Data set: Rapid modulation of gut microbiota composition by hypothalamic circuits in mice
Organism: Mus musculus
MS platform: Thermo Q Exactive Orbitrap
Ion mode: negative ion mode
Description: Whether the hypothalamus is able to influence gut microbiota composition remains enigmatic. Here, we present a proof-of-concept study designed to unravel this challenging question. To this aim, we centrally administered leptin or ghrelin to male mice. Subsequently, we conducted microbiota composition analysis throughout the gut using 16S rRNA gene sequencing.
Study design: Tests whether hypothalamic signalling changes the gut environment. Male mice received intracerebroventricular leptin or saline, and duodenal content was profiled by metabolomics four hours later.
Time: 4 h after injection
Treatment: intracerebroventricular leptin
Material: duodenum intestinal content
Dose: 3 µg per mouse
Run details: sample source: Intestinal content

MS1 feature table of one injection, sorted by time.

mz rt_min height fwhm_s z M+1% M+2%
94.012 28.60 4.4e4 58 - - -
204.933 28.60 3.8e4 125 - - -
121.953 28.60 3.4e4 39 - - -
467.302 28.65 5.6e4 308 - - -
193.816 28.65 2.9e4 26 - - -
156.032 28.65 2.6e4 29 - - -
182.998 28.70 2.6e5 64 - - -
112.991 28.70 6.6e4 32 - - -
229.938 28.70 5.2e4 154 - - -
325.239 28.70 4.1e4 61 - - -
306.076 28.70 2.5e4 22 - - -
90.982 28.76 1.5e5 16 - - -
73.030 28.76 3.6e4 29 - - -
304.236 28.76 3.2e4 96 - - -
250.920 28.76 3.2e4 13 - - -
182.982 28.81 3.3e5 83 - - -
220.927 28.81 4.4e4 45 - - -
154.929 28.87 4.1e4 51 - - -
68.996 28.92 8.3e5 29 - - -
140.011 28.92 6.6e4 83 - - -
143.072 28.92 4.2e4 26 - - -
156.068 28.92 3.4e4 122 - - -
253.835 28.92 3.0e4 109 - - -
200.956 28.92 2.9e4 29 - - -
66.010 28.97 3.3e5 138 - - -
146.961 28.97 7.7e4 77 - - -
62.985 28.97 6.6e4 80 - - -
91.991 28.97 4.7e4 70 - - -
251.839 28.97 3.2e4 48 - - -
247.989 28.97 2.6e4 48 - - -
183.005 29.02 1.2e5 54 - - -
201.803 29.02 4.6e4 115 - - -
191.020 29.02 4.3e4 109 - - -
261.813 29.02 4.1e4 29 - - -
137.000 29.02 3.9e4 86 - - -
269.088 29.02 2.5e4 26 - - -
144.979 29.02 2.5e4 29 - - -
164.995 29.08 3.3e4 19 - - -
91.020 29.08 3.0e4 74 - - -
82.947 29.13 5.8e4 38 - - -
